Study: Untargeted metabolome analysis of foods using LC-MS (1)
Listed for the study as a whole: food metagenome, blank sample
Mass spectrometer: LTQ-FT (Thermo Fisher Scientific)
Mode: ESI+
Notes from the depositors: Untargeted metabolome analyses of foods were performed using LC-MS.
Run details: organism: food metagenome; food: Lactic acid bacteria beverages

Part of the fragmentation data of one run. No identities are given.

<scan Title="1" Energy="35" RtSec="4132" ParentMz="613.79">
<mz_values>269.046 369.009 413.386 414.687 451.859 552.089 554.860 578.241 595.448</mz_values>
<intensity_values>31 17 13 19 69 10 21 59 100</intensity_values>
</scan>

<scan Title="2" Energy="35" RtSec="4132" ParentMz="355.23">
<mz_values>190.961 227.170 245.264 267.168 297.329 313.847 319.213 337.235</mz_values>
<intensity_values>4 5 4 6 7 39 5 100</intensity_values>
</scan>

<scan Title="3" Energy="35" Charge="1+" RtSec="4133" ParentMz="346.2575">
<mz_values>223.163 237.102 241.157 288.028 293.336 297.159 297.834 311.113 328.353 329.181</mz_values>
<intensity_values>90 55 68 52 82 86 54 100 80 71</intensity_values>
</scan>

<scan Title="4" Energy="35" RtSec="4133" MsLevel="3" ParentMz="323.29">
<mz_values>157.055 183.226 185.074 195.129 218.895 245.148 247.318 254.994 257.003 305.283</mz_values>
<intensity_values>11 20 31 13 10 18 15 35 11 100</intensity_values>
</scan>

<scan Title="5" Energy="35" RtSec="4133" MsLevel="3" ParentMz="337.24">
<mz_values>119.185 193.038 205.033 221.385 225.191 243.343 255.304 301.078 309.471 319.334</mz_values>
<intensity_values>8 11 7 7 10 10 12 19 14 100</intensity_values>
</scan>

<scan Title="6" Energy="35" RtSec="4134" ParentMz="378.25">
<mz_values>135.172 201.118 273.271 289.177 324.332 335.326 341.845 342.842 360.393 361.010</mz_values>
<intensity_values>30 29 27 26 31 41 61 95 100 83</intensity_values>
</scan>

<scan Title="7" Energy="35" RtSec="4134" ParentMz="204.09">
<mz_values>95.890 113.934 125.973 137.920 143.996 144.962 155.877 162.054 167.998 186.027</mz_values>
<intensity_values>11 52 47 24 100 13 30 9 91 65</intensity_values>
</scan>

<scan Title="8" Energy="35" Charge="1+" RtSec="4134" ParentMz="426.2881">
<mz_values>281.022 294.774 312.972 322.211 373.162 381.660 383.105 390.876 407.462 408.274</mz_values>
<intensity_values>18 25 44 26 100 22 9 28 32 32</intensity_values>
</scan>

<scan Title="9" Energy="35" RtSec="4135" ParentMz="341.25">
<mz_values>146.925 149.130 305.352 313.203 323.338</mz_values>
<intensity_values>3 6 6 4 100</intensity_values>
</scan>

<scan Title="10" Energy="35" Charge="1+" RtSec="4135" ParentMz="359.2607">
<mz_values>229.218 251.166 255.133 268.990 313.294 317.705 323.270 341.167</mz_values>
<intensity_values>3 9 4 5 6 8 11 100</intensity_values>
</scan>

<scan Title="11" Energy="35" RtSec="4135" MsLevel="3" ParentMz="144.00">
<mz_values>126.020</mz_values>
<intensity_values>100</intensity_values>
</scan>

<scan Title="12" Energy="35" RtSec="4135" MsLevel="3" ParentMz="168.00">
<mz_values>110.127 125.990 126.963 138.138 150.035</mz_values>
<intensity_values>25 100 14 38 68</intensity_values>
</scan>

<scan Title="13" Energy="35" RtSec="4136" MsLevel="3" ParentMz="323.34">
<mz_values>191.251 219.325 241.086 245.338 247.499 262.973 279.012 281.407 301.377 305.268</mz_values>
<intensity_values>5 18 12 12 17 7 8 6 8 100</intensity_values>
</scan>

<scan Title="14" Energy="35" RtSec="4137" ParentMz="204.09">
<mz_values>95.970 114.030 126.038 126.996 138.038 143.944 150.108 155.921 168.003 186.087</mz_values>
<intensity_values>11 29 45 5 21 81 6 15 100 58</intensity_values>
</scan>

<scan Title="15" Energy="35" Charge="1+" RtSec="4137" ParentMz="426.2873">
<mz_values>191.151 307.182 333.219 361.319 373.368 380.255 384.944 390.834 395.090 421.211</mz_values>
<intensity_values>25 25 26 40 100 34 27 45 27 27</intensity_values>
</scan>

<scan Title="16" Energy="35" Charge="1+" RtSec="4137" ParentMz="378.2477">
<mz_values>140.947 162.846 174.914 328.147 335.989 342.967 346.842 360.077 360.973 369.124</mz_values>
<intensity_values>23 22 25 44 21 72 24 100 70 24</intensity_values>
</scan>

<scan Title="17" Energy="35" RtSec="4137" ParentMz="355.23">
<mz_values>171.107 202.900 261.090 284.919 313.772 321.207 337.304</mz_values>
<intensity_values>4 4 3 4 38 4 100</intensity_values>
</scan>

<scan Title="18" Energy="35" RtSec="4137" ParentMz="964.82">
<mz_values>473.414 692.695 899.971</mz_values>
<intensity_values>27 41 100</intensity_values>
</scan>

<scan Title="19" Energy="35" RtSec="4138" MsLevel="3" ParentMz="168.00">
<mz_values>79.808 107.984 109.948 121.994 125.909 126.841 137.892 140.155 149.979</mz_values>
<intensity_values>4 6 100 7 86 32 57 7 100</intensity_values>
</scan>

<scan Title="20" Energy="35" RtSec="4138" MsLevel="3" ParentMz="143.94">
<mz_values>125.975</mz_values>
<intensity_values>100</intensity_values>
</scan>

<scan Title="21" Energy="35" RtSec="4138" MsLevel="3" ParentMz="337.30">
<mz_values>176.924 180.823 219.035 239.283 242.831 243.446 247.317 261.457 279.008 319.231</mz_values>
<intensity_values>29 20 13 16 20 27 14 17 17 100</intensity_values>
</scan>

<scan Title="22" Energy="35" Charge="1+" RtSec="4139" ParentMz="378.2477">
<mz_values>131.086 218.939 225.095 229.110 288.914 328.987 336.991 342.729 360.292 361.316</mz_values>
<intensity_values>14 18 13 15 18 16 20 20 100 18</intensity_values>
</scan>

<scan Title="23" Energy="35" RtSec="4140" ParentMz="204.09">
<mz_values>95.858 113.979 125.908 126.979 137.970 143.966 145.004 156.001 168.003 186.120</mz_values>
<intensity_values>12 44 37 8 26 96 6 20 100 51</intensity_values>
</scan>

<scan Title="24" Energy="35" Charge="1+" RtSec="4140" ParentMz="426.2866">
<mz_values>212.983 240.984 336.049 367.245 373.327 391.401 395.230 402.090 408.200 409.280</mz_values>
<intensity_values>22 21 26 25 70 26 32 26 100 46</intensity_values>
</scan>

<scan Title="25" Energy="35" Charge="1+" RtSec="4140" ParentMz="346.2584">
<mz_values>168.810 197.134 227.047 235.243 239.277 275.263 297.132 315.303 318.355 328.310</mz_values>
<intensity_values>17 17 32 20 23 31 44 41 24 100</intensity_values>
</scan>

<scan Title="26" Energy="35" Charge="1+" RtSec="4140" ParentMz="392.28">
<mz_values>166.868 184.814 277.844 279.015 279.980 328.379 342.403 343.308 361.172 374.122</mz_values>
<intensity_values>96 25 52 27 32 41 45 52 100 96</intensity_values>
</scan>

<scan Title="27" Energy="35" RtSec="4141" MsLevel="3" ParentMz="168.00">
<mz_values>81.893 88.484 107.906 108.942 110.078 125.850 126.728 138.008 150.056</mz_values>
<intensity_values>9 57 4 7 100 71 12 15 92</intensity_values>
</scan>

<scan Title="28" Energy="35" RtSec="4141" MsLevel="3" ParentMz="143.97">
<mz_values>126.030</mz_values>
<intensity_values>100</intensity_values>
</scan>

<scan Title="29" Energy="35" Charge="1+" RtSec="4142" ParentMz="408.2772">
<mz_values>185.197 279.037 297.140 323.736 336.942 355.027 359.382 367.262 390.725 399.340</mz_values>
<intensity_values>57 49 65 47 39 34 74 41 100 99</intensity_values>
</scan>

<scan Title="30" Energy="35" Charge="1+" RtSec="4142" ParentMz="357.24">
<mz_values>245.311 321.207 339.308</mz_values>
<intensity_values>5 10 100</intensity_values>
</scan>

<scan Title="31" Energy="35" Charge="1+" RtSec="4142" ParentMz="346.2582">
<mz_values>207.230 235.135 241.302 249.219 310.188 310.989 315.011 318.240 328.164 328.879</mz_values>
<intensity_values>31 28 41 100 64 55 37 36 78 75</intensity_values>
</scan>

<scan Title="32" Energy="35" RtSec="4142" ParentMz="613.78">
<mz_values>236.220 433.366 451.457 466.409 538.966 551.333 569.355 583.451 595.044 603.991</mz_values>
<intensity_values>40 73 37 40 31 42 41 88 100 30</intensity_values>
</scan>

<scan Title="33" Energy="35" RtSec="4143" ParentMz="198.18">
<mz_values>83.114 97.101 106.939 111.090 114.102 121.004 127.997 154.041 156.083 179.949</mz_values>
<intensity_values>64 100 57 28 94 58 37 67 27 78</intensity_values>
</scan>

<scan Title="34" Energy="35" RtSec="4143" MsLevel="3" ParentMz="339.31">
<mz_values>183.126 187.200 213.125 216.996 241.164 245.410 297.407 303.183 311.495 321.274</mz_values>
<intensity_values>4 4 3 3 7 4 4 5 9 100</intensity_values>
</scan>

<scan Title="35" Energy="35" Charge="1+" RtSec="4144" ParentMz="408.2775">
<mz_values>125.022 322.321 323.233 354.975 359.187 372.377 373.311 381.442 390.451 391.347</mz_values>
<intensity_values>15 14 22 15 36 18 21 13 100 47</intensity_values>
</scan>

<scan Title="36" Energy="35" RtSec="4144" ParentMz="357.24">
<mz_values>255.299 315.871 321.221 339.215</mz_values>
<intensity_values>4 4 8 100</intensity_values>
</scan>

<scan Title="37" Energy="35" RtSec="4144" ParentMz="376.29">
<mz_values>133.014 166.984 225.109 227.093 291.308 327.276 340.029 341.256 358.261 359.156</mz_values>
<intensity_values>14 17 14 13 45 15 14 65 100 38</intensity_values>
</scan>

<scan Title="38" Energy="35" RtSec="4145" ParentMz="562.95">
<mz_values>291.163 297.249 384.872 410.949 429.270 457.475 482.117 490.993 524.502 545.208</mz_values>
<intensity_values>13 23 51 13 17 26 42 13 17 100</intensity_values>
</scan>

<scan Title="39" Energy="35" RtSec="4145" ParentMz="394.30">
<mz_values>141.188 246.180 361.168 362.958 376.324 377.332</mz_values>
<intensity_values>9 4 16 8 65 100</intensity_values>
</scan>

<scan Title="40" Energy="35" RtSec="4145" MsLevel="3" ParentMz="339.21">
<mz_values>149.026 160.821 163.115 213.628 245.436 257.305 277.995 281.397 295.277 321.242</mz_values>
<intensity_values>14 7 5 5 16 13 7 6 12 100</intensity_values>
</scan>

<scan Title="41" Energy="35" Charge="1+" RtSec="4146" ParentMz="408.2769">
<mz_values>198.887 257.092 327.386 337.414 339.228 345.375 371.321 373.027 390.323 391.394</mz_values>
<intensity_values>21 20 46 92 27 24 14 40 100 24</intensity_values>
</scan>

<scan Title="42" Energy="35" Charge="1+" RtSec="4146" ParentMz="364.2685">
<mz_values>159.022 168.975 203.012 217.016 283.148 287.004 295.326 318.203 346.372 347.166</mz_values>
<intensity_values>22 20 35 37 38 19 25 21 100 76</intensity_values>
</scan>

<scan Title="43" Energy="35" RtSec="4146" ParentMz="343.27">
<mz_values>307.181 325.290</mz_values>
<intensity_values>4 100</intensity_values>
</scan>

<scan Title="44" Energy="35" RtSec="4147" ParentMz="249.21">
<mz_values>117.056 133.074 173.016 182.939 189.067 213.065 231.291</mz_values>
<intensity_values>100 7 87 23 30 8 13</intensity_values>
</scan>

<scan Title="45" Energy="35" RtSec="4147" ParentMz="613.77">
<mz_values>253.934 265.722 313.353 471.451 537.285 538.225 575.149 577.543 595.494 604.588</mz_values>
<intensity_values>40 90 48 100 51 83 34 84 43 84</intensity_values>
</scan>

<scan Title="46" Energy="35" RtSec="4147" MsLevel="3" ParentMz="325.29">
<mz_values>142.969 159.065 169.140 183.083 185.069 197.225 237.323 247.165 279.234 307.185</mz_values>
<intensity_values>11 8 8 7 9 11 9 40 15 100</intensity_values>
</scan>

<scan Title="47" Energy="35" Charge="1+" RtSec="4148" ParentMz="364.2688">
<mz_values>185.032 203.223 274.329 305.251 315.099 323.085 329.128 333.012 345.982 347.237</mz_values>
<intensity_values>25 22 28 69 26 27 37 26 64 100</intensity_values>
</scan>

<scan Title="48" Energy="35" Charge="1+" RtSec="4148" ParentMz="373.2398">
<mz_values>239.193 257.067 274.894 279.061 281.326 283.181 313.059 337.382 355.223 355.959</mz_values>
<intensity_values>4 4 3 3 19 3 5 23 100 4</intensity_values>
</scan>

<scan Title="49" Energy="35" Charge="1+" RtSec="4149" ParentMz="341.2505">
<mz_values>247.085 307.337 325.229</mz_values>
<intensity_values>3 6 100</intensity_values>
</scan>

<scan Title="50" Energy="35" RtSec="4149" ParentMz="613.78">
<mz_values>431.436 435.443 443.104 513.235 596.425 601.860</mz_values>
<intensity_values>24 8 100 37 93 22</intensity_values>
</scan>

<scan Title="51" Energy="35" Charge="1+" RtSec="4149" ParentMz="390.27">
<mz_values>185.061 219.134 223.191 305.861 326.838 341.281 354.993 359.023 372.431 373.131</mz_values>
<intensity_values>6 5 6 4 6 100 54 4 16 31</intensity_values>
</scan>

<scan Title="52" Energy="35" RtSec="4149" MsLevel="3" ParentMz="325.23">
<mz_values>109.047 150.823 175.371 215.092 225.154 247.284 265.130 269.065 271.429 307.317</mz_values>
<intensity_values>18 9 13 10 14 24 11 10 15 100</intensity_values>
</scan>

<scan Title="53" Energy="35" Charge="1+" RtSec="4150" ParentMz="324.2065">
<mz_values>268.244</mz_values>
<intensity_values>100</intensity_values>
</scan>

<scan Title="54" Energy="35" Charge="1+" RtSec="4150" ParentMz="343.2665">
<mz_values>307.286 325.203</mz_values>
<intensity_values>6 100</intensity_values>
</scan>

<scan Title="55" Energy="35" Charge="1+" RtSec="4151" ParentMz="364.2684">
<mz_values>137.139 141.071 155.061 184.912 222.934 295.336 305.230 329.012 346.237 347.127</mz_values>
<intensity_values>19 23 38 19 21 22 20 32 100 76</intensity_values>
</scan>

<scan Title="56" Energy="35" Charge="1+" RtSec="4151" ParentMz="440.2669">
<mz_values>137.090 195.073 204.871 243.008 255.969 340.260 350.197 353.432 422.398 423.007</mz_values>
<intensity_values>54 22 37 18 17 100 17 61 65 19</intensity_values>
</scan>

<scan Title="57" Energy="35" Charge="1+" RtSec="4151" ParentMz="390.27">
<mz_values>257.151 299.213 306.160 337.102 341.208 348.880 355.323 358.968 371.759 373.104</mz_values>
<intensity_values>8 6 10 7 100 8 35 14 8 44</intensity_values>
</scan>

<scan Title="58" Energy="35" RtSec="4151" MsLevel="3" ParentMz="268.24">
<mz_values>184.116 212.126 252.158</mz_values>
<intensity_values>4 100 9</intensity_values>
</scan>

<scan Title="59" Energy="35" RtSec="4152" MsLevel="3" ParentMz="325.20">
<mz_values>93.153 143.144 183.233 211.148 220.566 247.152 256.993 279.258 283.276 307.117</mz_values>
<intensity_values>15 19 20 28 13 100 19 35 34 62</intensity_values>
</scan>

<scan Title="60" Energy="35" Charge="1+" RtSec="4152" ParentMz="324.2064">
<mz_values>212.078 268.135</mz_values>
<intensity_values>3 100</intensity_values>
</scan>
